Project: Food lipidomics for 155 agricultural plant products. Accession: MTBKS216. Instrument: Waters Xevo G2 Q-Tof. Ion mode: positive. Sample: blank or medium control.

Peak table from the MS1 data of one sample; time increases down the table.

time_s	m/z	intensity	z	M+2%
601	165.137	3.5e2	-	-
601	149.021	4.9e2	-	-
601	209.077	2.8e2	-	-
601	894.849	1.7e2	1	-
602	301.215	2.9e2	-	-
602	184.158	2.1e2	-	-
602	207.157	5.7e2	-	-
602	142.124	3.2e2	-	-
602	156.141	1.8e2	-	-
602	125.104	1.7e2	-	-
603	188.954	5.8e2	-	-
603	428.379	1.9e2	-	-
603	226.191	1.7e2	-	-
603	251.185	2.3e2	-	-
603	413.261	1.6e2	-	-
603	156.137	2.7e2	-	-
604	371.318	3.3e2	-	-
604	237.108	2.2e2	-	-
604	165.137	1.7e2	-	-
604	151.122	5.2e2	-	-
604	392.283	3.6e2	-	-
604	111.094	1.9e2	-	-
604	207.162	2.1e2	-	-
604	235.168	1.9e2	-	-
605	209.072	4.8e2	-	-
605	338.349	2.7e2	-	-
605	279.092	2.7e2	-	-
605	155.118	4.2e2	-	-
605	199.166	3.0e2	-	-
605	157.139	2.0e2	-	-
606	450.356	2.8e2	-	-
606	419.317	2.1e2	-	-
606	150.023	1.7e2	-	-
606	137.106	3.1e2	-	-
606	908.837	2.9e2	-	-
606	852.792	2.6e2	-	-
606	156.116	1.9e2	-	-
607	251.128	2.6e2	-	-
607	142.126	2.9e2	-	-
607	436.343	1.8e2	-	-
607	822.756	2.8e2	-	-
607	251.189	1.7e2	-	-
608	199.169	3.1e2	-	-
608	170.154	2.9e2	-	-
608	125.104	2.2e2	-	-
608	207.157	3.8e2	-	-
608	413.268	1.6e2	-	-
608	183.150	3.8e2	-	-
608	139.119	2.8e2	-	-
608	128.108	4.1e2	-	-
608	237.113	1.9e2	-	-
609	149.022	5.3e2	-	-
609	279.158	3.6e2	-	-
609	171.134	2.4e2	-	-
609	908.874	5.1e2	-	-
609	195.128	2.7e2	-	-
609	198.161	1.9e2	-	-
609	260.208	1.9e2	-	-
609	114.091	1.8e2	-	-
610	137.106	1.9e2	-	-
610	191.072	2.5e2	-	-
610	183.147	4.4e2	-	-
610	149.026	4.4e2	-	-
610	129.105	3.1e2	-	-
610	338.341	2.8e2	-	-
610	125.109	2.0e2	-	-
611	822.749	1.7e2	-	-
611	217.105	3.2e2	-	-
611	157.134	1.8e2	-	-
611	171.131	3.1e2	-	-
611	219.176	2.9e2	-	-
612	171.148	5.2e2	-	-
612	111.093	2.2e2	-	-
612	251.129	1.9e2	-	-
612	237.109	1.6e2	-	-
612	908.892	2.8e2	-	-
612	392.296	2.7e2	-	-
612	171.137	2.2e2	-	-
612	519.302	1.7e2	-	-
612	235.178	1.7e2	-	-
612	301.211	3.5e2	-	-
612	129.103	1.8e2	-	-
613	219.169	2.7e2	-	-
613	371.310	2.2e2	-	-
614	908.866	4.7e2	-	-
614	279.152	2.9e2	-	-
614	125.105	2.6e2	-	-
614	170.155	2.5e2	-	-
614	156.134	2.2e2	-	-
614	137.106	1.6e2	-	-
614	209.084	2.4e2	-	-
614	128.104	3.8e2	-	-
614	251.127	1.6e2	-	-
614	199.166	3.5e2	-	-
614	428.383	1.6e2	-	-
615	451.355	2.7e2	-	-
615	285.221	2.4e2	-	-
615	338.345	3.7e2	-	-
615	142.123	2.3e2	-	-
615	167.035	2.8e2	-	-
